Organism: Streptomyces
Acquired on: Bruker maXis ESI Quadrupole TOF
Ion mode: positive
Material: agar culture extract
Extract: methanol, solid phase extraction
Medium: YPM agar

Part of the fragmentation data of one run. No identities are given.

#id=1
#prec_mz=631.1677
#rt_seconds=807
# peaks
631.170 / 10000 | 358.067 / 346 | 357.067 / 893 | 356.070 / 891 | 355.069 / 1251
343.016 / 361 | 342.018 / 393 | 341.017 / 507 | 285.011 / 159 | 283.049 / 649
282.051 / 604 | 281.051 / 958 | 268.997 / 396 | 267.999 / 404 | 266.999 / 1086
225.061 / 248 | 225.045 / 175 | 224.065 / 247 | 223.064 / 611 | 209.029 / 229
208.033 / 252 | 207.033 / 652
END

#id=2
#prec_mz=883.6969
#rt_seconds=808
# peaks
883.702 / 10000 | 881.705 / 5288 | 783.688 / 245 | 441.298 / 198 | 410.886 / 170
226.955 / 307 | 200.953 / 170
END

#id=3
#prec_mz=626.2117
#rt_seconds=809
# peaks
622.436 / 602 | 357.067 / 2390 | 356.071 / 2644 | 355.070 / 10000 | 343.015 / 885
342.019 / 1030 | 341.018 / 3787 | 299.062 / 1186 | 285.010 / 1300 | 283.050 / 1180
282.051 / 1548 | 281.052 / 6226 | 268.996 / 723 | 267.998 / 1577 | 266.999 / 5376
225.045 / 885 | 224.064 / 698 | 223.065 / 4509 | 216.942 / 2269 | 207.033 / 2781
200.953 / 765 | 147.068 / 662
END

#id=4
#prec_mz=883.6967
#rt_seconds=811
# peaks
883.700 / 10000 | 881.872 / 162 | 881.704 / 4224 | 783.690 / 201 | 772.669 / 162
771.676 / 162 | 529.432 / 168 | 519.383 / 269 | 478.879 / 198 | 445.332 / 190
226.952 / 261 | 200.953 / 187
END

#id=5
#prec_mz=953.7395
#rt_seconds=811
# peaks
953.745 / 10000 | 951.828 / 140 | 951.730 / 132 | 950.835 / 175 | 698.617 / 129
697.633 / 137 | 530.430 / 231 | 446.340 / 137 | 312.316 / 143 | 311.313 / 202
298.299 / 156 | 297.296 / 341 | 277.144 / 140 | 226.952 / 223 | 200.953 / 377
193.016 / 143 | 179.002 / 129 | 158.967 / 132
END

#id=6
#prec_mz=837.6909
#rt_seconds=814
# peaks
837.697 / 10000 | 786.689 / 539 | 785.692 / 1713 | 784.691 / 2026 | 783.690 / 1625
421.329 / 243 | 226.952 / 472 | 158.965 / 216
END

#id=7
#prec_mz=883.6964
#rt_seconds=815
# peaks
883.701 / 10000 | 881.870 / 175 | 881.704 / 4790 | 783.689 / 214 | 772.675 / 166
771.674 / 178 | 529.426 / 143 | 520.389 / 265 | 226.952 / 202 | 200.953 / 336
END

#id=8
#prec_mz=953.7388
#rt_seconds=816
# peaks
953.745 / 10000 | 698.622 / 107 | 530.433 / 176 | 529.425 / 176 | 312.310 / 128
311.312 / 185 | 298.298 / 110 | 297.299 / 240 | 267.036 / 107 | 226.953 / 226
216.941 / 117 | 200.952 / 148 | 179.003 / 142 | 158.966 / 158
END

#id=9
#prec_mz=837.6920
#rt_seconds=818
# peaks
837.696 / 10000 | 786.690 / 582 | 785.690 / 1678 | 784.693 / 1964 | 783.688 / 2505
226.951 / 300 | 200.953 / 350 | 179.001 / 268 | 158.965 / 264
END

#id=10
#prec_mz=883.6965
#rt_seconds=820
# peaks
883.702 / 10000 | 881.705 / 4106 | 783.689 / 171 | 546.865 / 144 | 478.879 / 176
226.953 / 216 | 200.954 / 325
END

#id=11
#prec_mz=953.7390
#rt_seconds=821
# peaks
953.745 / 10000 | 949.819 / 152 | 883.707 / 140 | 531.432 / 131 | 530.425 / 191
529.427 / 257 | 446.338 / 138 | 445.333 / 169 | 431.282 / 152 | 381.390 / 167
315.308 / 140 | 312.316 / 123 | 298.297 / 208 | 297.298 / 336 | 277.147 / 167
263.096 / 119 | 226.952 / 194 | 200.954 / 346 | 194.057 / 181 | 193.054 / 140
179.002 / 174 | 158.965 / 160
END

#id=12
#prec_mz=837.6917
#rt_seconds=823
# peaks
837.698 / 10000 | 835.553 / 500 | 786.694 / 856 | 785.689 / 1074 | 784.691 / 1809
783.689 / 1991 | 226.951 / 470 | 200.954 / 209
END

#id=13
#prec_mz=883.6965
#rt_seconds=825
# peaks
883.701 / 10000 | 881.705 / 3601 | 880.709 / 128 | 783.685 / 263 | 772.674 / 164
771.667 / 149 | 519.386 / 206 | 438.287 / 133 | 281.050 / 141 | 267.107 / 133
226.951 / 149 | 200.954 / 310 | 179.004 / 125 | 158.966 / 154
END

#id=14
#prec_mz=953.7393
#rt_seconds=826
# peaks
953.745 / 10000 | 951.731 / 138 | 949.825 / 152 | 697.610 / 121 | 548.438 / 121
531.432 / 126 | 530.431 / 230 | 529.426 / 252 | 509.531 / 169 | 446.337 / 123
445.332 / 197 | 381.388 / 145 | 311.310 / 223 | 298.299 / 202 | 297.296 / 249
277.147 / 235 | 263.096 / 121 | 226.952 / 316 | 200.954 / 294 | 193.052 / 119
179.002 / 152 | 158.966 / 138
END

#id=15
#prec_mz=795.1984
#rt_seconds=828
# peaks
795.202 / 10000 | 430.088 / 760 | 429.089 / 964 | 417.033 / 489 | 357.066 / 1342
356.070 / 1962 | 355.070 / 3828 | 343.016 / 726 | 342.018 / 696 | 341.018 / 2072
283.049 / 532 | 282.051 / 1044 | 281.051 / 2041 | 268.000 / 465 | 266.999 / 1158
239.079 / 515 | 238.080 / 703 | 237.080 / 2286 | 223.064 / 649 | 221.086 / 345
207.033 / 345 | 147.067 / 576
END

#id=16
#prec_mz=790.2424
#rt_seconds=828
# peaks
429.090 / 2063 | 416.036 / 778 | 415.034 / 1825 | 371.099 / 1278 | 359.027 / 1000
357.067 / 2095 | 356.070 / 3333 | 355.069 / 10000 | 343.015 / 1206 | 342.018 / 2047
341.018 / 7246 | 285.011 / 1278 | 282.051 / 1437 | 281.051 / 5864 | 268.000 / 1707
267.000 / 3350 | 238.078 / 2437 | 237.080 / 7842 | 223.064 / 2000 | 221.085 / 1127
207.033 / 1285 | 147.067 / 1246
END

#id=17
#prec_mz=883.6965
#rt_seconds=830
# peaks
883.702 / 10000 | 881.705 / 4543 | 783.689 / 215 | 772.672 / 129 | 771.674 / 160
200.954 / 131
END

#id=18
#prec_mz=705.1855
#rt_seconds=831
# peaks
705.188 / 10000 | 359.027 / 354 | 358.068 / 375 | 357.069 / 1274 | 356.070 / 2369
355.070 / 2349 | 344.017 / 283 | 343.015 / 779 | 342.019 / 753 | 341.018 / 1178
283.048 / 564 | 282.051 / 859 | 281.051 / 1643 | 268.996 / 451 | 268.000 / 571
266.999 / 1338 | 226.953 / 309 | 225.060 / 274 | 224.064 / 387 | 223.065 / 607
207.034 / 349 | 147.069 / 328
END

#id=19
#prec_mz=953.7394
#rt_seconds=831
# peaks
953.744 / 10000 | 951.839 / 105 | 663.413 / 121 | 546.876 / 163 | 530.427 / 157
529.429 / 152 | 461.329 / 119 | 446.339 / 105 | 445.332 / 175 | 432.285 / 116
312.316 / 177 | 311.314 / 183 | 297.297 / 329 | 277.146 / 235 | 226.953 / 331
200.953 / 161 | 179.002 / 186 | 158.966 / 217
END

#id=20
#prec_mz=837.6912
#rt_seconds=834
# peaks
837.696 / 10000 | 835.552 / 177 | 787.689 / 214 | 786.689 / 605 | 785.691 / 1089
784.689 / 1720 | 783.688 / 1396 | 226.951 / 319 | 179.002 / 259
END

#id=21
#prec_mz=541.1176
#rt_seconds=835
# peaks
541.120 / 10000 | 417.034 / 137 | 416.036 / 185 | 343.016 / 177 | 342.017 / 128
341.018 / 220 | 328.963 / 358 | 327.966 / 328 | 326.966 / 356 | 301.061 / 124
299.062 / 222 | 284.049 / 291 | 283.049 / 1085 | 282.052 / 1250 | 281.051 / 1899
221.084 / 237 | 207.033 / 221 | 200.953 / 142 | 149.064 / 183 | 149.048 / 141
148.069 / 165 | 147.068 / 549
END

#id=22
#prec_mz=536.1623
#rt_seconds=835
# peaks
417.036 / 229 | 416.037 / 380 | 415.036 / 992 | 344.977 / 223 | 342.017 / 341
341.018 / 861 | 328.964 / 285 | 327.966 / 523 | 326.966 / 2032 | 300.063 / 195
299.062 / 1126 | 283.049 / 1113 | 282.052 / 2081 | 281.051 / 10000 | 265.020 / 316
223.064 / 351 | 222.086 / 201 | 221.085 / 926 | 207.033 / 490 | 149.047 / 226
148.068 / 298 | 147.068 / 1853
END

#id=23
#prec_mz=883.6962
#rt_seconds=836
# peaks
883.701 / 10000 | 881.706 / 4412 | 783.691 / 242 | 771.670 / 169 | 519.386 / 154
478.877 / 169 | 226.952 / 276 | 200.952 / 207 | 158.964 / 224
END

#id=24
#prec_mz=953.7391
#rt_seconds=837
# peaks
953.744 / 10000 | 951.729 / 90 | 530.429 / 177 | 529.428 / 300 | 431.279 / 130
311.314 / 134 | 297.297 / 305 | 277.146 / 96 | 226.952 / 172 | 200.954 / 143
193.053 / 202
END

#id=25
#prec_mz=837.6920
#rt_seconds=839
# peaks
837.697 / 10000 | 787.688 / 211 | 786.692 / 565 | 785.693 / 1323 | 784.693 / 1755
783.688 / 1536 | 226.951 / 242 | 179.001 / 229
END

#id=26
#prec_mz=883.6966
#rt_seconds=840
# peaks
883.702 / 10000 | 881.705 / 3682 | 790.682 / 116 | 783.693 / 173 | 772.676 / 148
771.671 / 123 | 520.387 / 150 | 519.386 / 138 | 444.271 / 145 | 226.952 / 471
200.954 / 150 | 158.966 / 158
END

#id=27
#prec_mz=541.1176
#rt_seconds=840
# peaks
541.120 / 10000 | 416.037 / 333 | 343.013 / 258 | 342.019 / 307 | 328.965 / 437
327.964 / 434 | 326.967 / 365 | 301.058 / 248 | 300.062 / 392 | 299.062 / 316
284.050 / 372 | 283.048 / 1609 | 282.051 / 1543 | 281.051 / 2378 | 267.017 / 251
222.084 / 267 | 221.084 / 330 | 207.034 / 307 | 200.953 / 963 | 149.066 / 303
148.070 / 294 | 147.067 / 568
END

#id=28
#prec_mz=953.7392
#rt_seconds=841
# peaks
953.745 / 10000 | 951.859 / 130 | 951.736 / 160 | 949.814 / 115 | 697.615 / 151
547.440 / 125 | 531.428 / 195 | 530.434 / 179 | 529.426 / 171 | 445.335 / 141
371.315 / 108 | 311.314 / 110 | 298.300 / 108 | 297.297 / 428 | 277.146 / 125
241.236 / 112 | 226.952 / 212 | 200.952 / 208 | 158.969 / 130
END

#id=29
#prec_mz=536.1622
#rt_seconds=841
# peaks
417.036 / 393 | 416.036 / 498 | 415.036 / 1306 | 344.978 / 388 | 342.019 / 624
341.018 / 1774 | 328.962 / 687 | 327.967 / 950 | 326.966 / 2839 | 299.062 / 1747
283.049 / 1438 | 282.052 / 3259 | 281.052 / 10000 | 248.990 / 771 | 225.043 / 393
223.065 / 509 | 221.085 / 1495 | 207.034 / 928 | 200.953 / 567 | 190.943 / 409
148.069 / 656 | 147.068 / 2917
END

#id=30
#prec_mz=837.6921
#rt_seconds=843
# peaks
837.696 / 10000 | 786.691 / 463 | 785.693 / 1149 | 784.690 / 1780 | 783.687 / 1943
357.069 / 214 | 356.068 / 323 | 355.067 / 495 | 281.051 / 304 | 267.001 / 210
221.087 / 343 | 216.941 / 214 | 200.951 / 195 | 158.965 / 195
END
